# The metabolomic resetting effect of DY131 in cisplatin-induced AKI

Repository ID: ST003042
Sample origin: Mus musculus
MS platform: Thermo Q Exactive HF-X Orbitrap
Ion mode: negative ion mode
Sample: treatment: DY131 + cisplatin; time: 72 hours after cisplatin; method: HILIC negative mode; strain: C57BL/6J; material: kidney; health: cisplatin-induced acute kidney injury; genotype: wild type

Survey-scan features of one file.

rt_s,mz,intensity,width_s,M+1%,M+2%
294,176.092,9.8e5,4,-,-
294,152.995,5.9e6,5,3,-
295,188.092,4.4e5,6,10,-
296,304.097,2.5e5,5,-,-
299,182.031,1.0e6,6,6,-
299,123.901,3.3e5,20,-,-
305,160.060,1.2e6,9,-,-
305,116.034,9.9e5,10,-,-
305,201.024,5.0e5,30,-,-
305,158.045,3.7e5,26,-,-
307,217.002,1.9e6,45,-,-
308,182.031,9.9e5,6,5,-
309,148.043,1.7e6,5,6,5
309,135.970,5.3e5,39,-,-
310,181.071,1.9e6,5,-,-
310,244.066,3.0e5,4,-,-
314,215.032,1.7e6,5,-,-
314,128.034,1.6e6,6,-,-
314,242.051,1.2e6,5,7,-
314,160.060,6.3e5,4,-,-
314,367.104,4.1e5,4,-,-
317,874.092,3.3e5,5,-,-
318,124.006,1.9e8,5,2,5
318,249.022,9.3e6,4,-,-
318,79.956,3.3e6,4,-,-
318,499.051,9.7e5,4,-,-
318,251.017,7.9e5,3,-,-
318,304.069,5.3e5,9,-,-
318,624.067,3.9e5,4,-,-
318,749.080,3.2e5,4,-,-
319,185.021,3.9e6,8,5,-
319,146.045,3.7e5,5,-,-
321,271.004,3.0e5,10,-,-
322,128.034,5.5e7,4,5,-
322,308.098,3.2e6,5,13,-
322,367.104,5.1e5,7,16,-
324,116.070,8.5e6,6,5,-
324,179.055,2.7e6,7,7,-
324,119.034,2.4e6,447,6,-
324,215.032,1.5e6,6,-,-
324,113.023,1.3e6,7,-,-
324,239.077,9.8e5,8,9,-
324,161.045,4.9e5,8,-,-
325,242.051,8.7e5,8,-,-
327,180.065,1.9e6,5,-,-
331,135.029,7.6e5,5,-,-
332,114.055,4.5e6,4,-,-
333,134.046,3.7e6,4,-,-
333,360.071,2.9e5,4,-,-
334,224.165,5.4e5,5,-,-
334,212.032,4.5e5,4,-,-
335,202.938,2.5e5,6,-,-
337,156.990,1.1e8,5,4,7
337,352.945,1.0e7,4,8,21
337,254.968,6.8e6,5,7,14
337,450.921,6.0e6,4,11,30
337,548.899,2.6e6,4,15,34
337,646.874,1.6e6,4,-,-
337,744.851,8.3e5,4,-,-
337,648.876,6.7e5,4,-,-
337,408.911,5.0e5,5,-,-
337,142.974,4.8e5,6,-,-
337,686.809,4.4e5,5,-,-
337,310.934,4.2e5,5,-,-
337,746.852,3.9e5,4,-,-
337,784.788,3.8e5,4,-,-
337,842.831,3.8e5,4,-,-
337,506.888,3.3e5,5,-,-
337,882.763,2.6e5,4,-,-
337,844.826,2.6e5,4,-,-
337,156.450,2.6e5,6,-,-
338,688.808,2.7e5,5,-,-
338,157.532,2.5e5,6,-,-
341,134.046,3.4e6,4,-,-
341,224.165,4.9e5,6,15,-
341,244.093,2.5e5,3,-,-
347,102.055,6.9e5,6,-,-
347,114.935,2.9e5,31,-,-
350,135.029,2.8e6,8,-,-
360,193.985,1.1e6,4,-,-
361,172.024,3.5e5,4,-,-
361,131.034,3.0e5,6,-,-
364,108.011,6.1e5,4,-,-
364,294.029,2.9e5,8,10,-
366,103.002,6.2e5,4,-,-
366,135.970,4.9e5,30,-,-
367,245.042,4.1e6,5,-,-
367,146.965,3.0e5,10,-,-
369,88.039,1.8e7,5,-,-
369,224.165,4.1e5,8,-,-
370,212.064,1.0e7,4,7,-
370,130.061,7.4e6,4,-,-
370,170.042,3.4e6,4,-,-
370,152.043,6.4e5,4,-,-
370,112.050,5.4e5,4,-,-
370,316.049,4.6e5,4,-,-
370,252.046,2.8e5,4,-,-
371,376.071,1.4e6,4,-,-
371,334.049,4.3e5,4,-,-
372,141.016,1.7e8,5,4,1
372,223.019,1.9e7,4,7,-
372,305.022,1.8e7,4,8,-
372,387.026,1.1e7,4,11,-
372,469.028,5.6e6,4,13,-
372,551.031,3.3e6,4,-,-
372,633.033,1.9e6,4,16,-
372,345.015,1.5e6,4,-,-
372,181.009,1.1e6,6,-,-
372,263.012,1.0e6,5,-,-
372,656.996,9.2e5,4,-,-
372,574.992,8.5e5,4,-,-
372,427.017,8.3e5,4,-,-
372,410.987,7.5e5,4,-,-
372,492.990,6.4e5,4,-,-
372,127.000,6.0e5,5,-,-
372,509.021,5.7e5,4,-,-
372,143.990,3.9e5,7,-,-
373,122.021,5.9e5,6,-,-
373,328.984,3.3e5,5,-,-
373,140.555,2.8e5,5,-,-
374,99.005,1.3e6,9,-,-
374,220.118,1.0e6,4,-,-
374,146.081,5.1e5,3,-,-
374,179.037,3.0e5,6,-,-
374,195.050,7.0e5,5,-,-
375,118.050,3.0e6,8,-,-
375,200.053,4.0e5,6,-,-
379,135.970,4.4e5,31,-,-
381,227.067,5.4e5,5,-,-
382,165.018,1.6e6,5,8,-
382,121.028,3.7e5,12,-,-
385,74.024,2.0e6,5,-,-
385,156.027,4.5e5,5,-,-
386,146.965,9.2e5,18,-,-
386,103.002,5.6e5,7,-,-
390,152.985,7.2e5,4,-,-
390,167.996,3.2e5,10,-,-
391,145.013,2.0e6,3,-,-
393,161.045,5.2e6,5,6,-
393,99.044,2.8e5,4,-,-
395,145.061,1.8e7,6,5,-
395,127.050,1.0e6,6,-,-
395,313.112,6.9e5,5,10,-
395,128.034,5.6e5,6,-,-
396,230.039,3.8e5,6,-,-
397,197.032,8.9e5,4,-,-
399,115.002,3.4e6,4,-,-
399,104.034,1.5e6,7,-,-
401,131.045,1.3e6,7,5,-
401,195.050,4.1e5,8,6,-
403,135.029,6.6e5,6,-,-
404,115.039,8.0e5,5,-,-
405,152.001,3.3e5,11,-,-
406,242.079,4.3e7,4,7,1
406,316.116,3.7e7,4,11,2
406,573.220,1.3e6,4,26,-
406,171.005,9.6e5,4,-,-
406,428.109,5.3e5,4,-,-
406,302.100,4.9e5,5,-,-
406,152.995,3.7e5,4,-,-
406,78.958,3.3e5,4,-,-
406,210.053,3.1e5,5,-,-
406,256.095,3.0e5,4,-,-
406,197.021,2.8e5,4,-,-
406,257.042,2.6e5,4,-,-
406,228.064,2.5e5,5,-,-
407,117.018,2.2e7,5,4,-
407,121.043,7.4e5,4,-,-
407,99.007,5.9e5,7,-,-
407,281.027,5.3e5,5,-,-
407,374.121,3.3e5,4,-,-
410,188.055,9.9e5,4,-,-
410,138.969,4.2e5,5,-,-
410,182.021,3.1e5,12,-,-
411,179.055,5.0e7,5,7,1
411,239.077,2.8e7,5,9,2
411,193.034,2.0e6,5,-,-
411,215.032,1.5e6,4,-,-
411,87.007,1.2e6,5,-,-
411,125.023,9.4e5,5,-,-
412,146.045,1.1e7,5,-,-
412,102.055,6.9e5,5,-,-
413,230.066,4.6e5,8,-,-
414,214.048,2.1e7,5,-,-
414,253.049,1.3e6,4,-,-
414,451.086,4.1e5,4,-,-
414,216.051,3.1e5,3,-,-
414,429.104,2.9e5,4,-,-
414,267.011,2.5e5,4,-,-
414,161.045,5.6e6,6,6,-
414,147.029,5.0e6,5,-,-
414,101.023,1.3e6,16,-,-
414,129.018,5.6e5,5,-,-
414,103.039,3.1e5,197,-,-
414,143.034,2.6e5,4,-,-
415,211.996,3.9e5,4,-,-
416,174.040,2.5e6,5,6,-
416,324.093,6.7e5,6,13,-
416,116.034,2.7e5,5,-,-
419,146.045,7.0e7,4,-,-
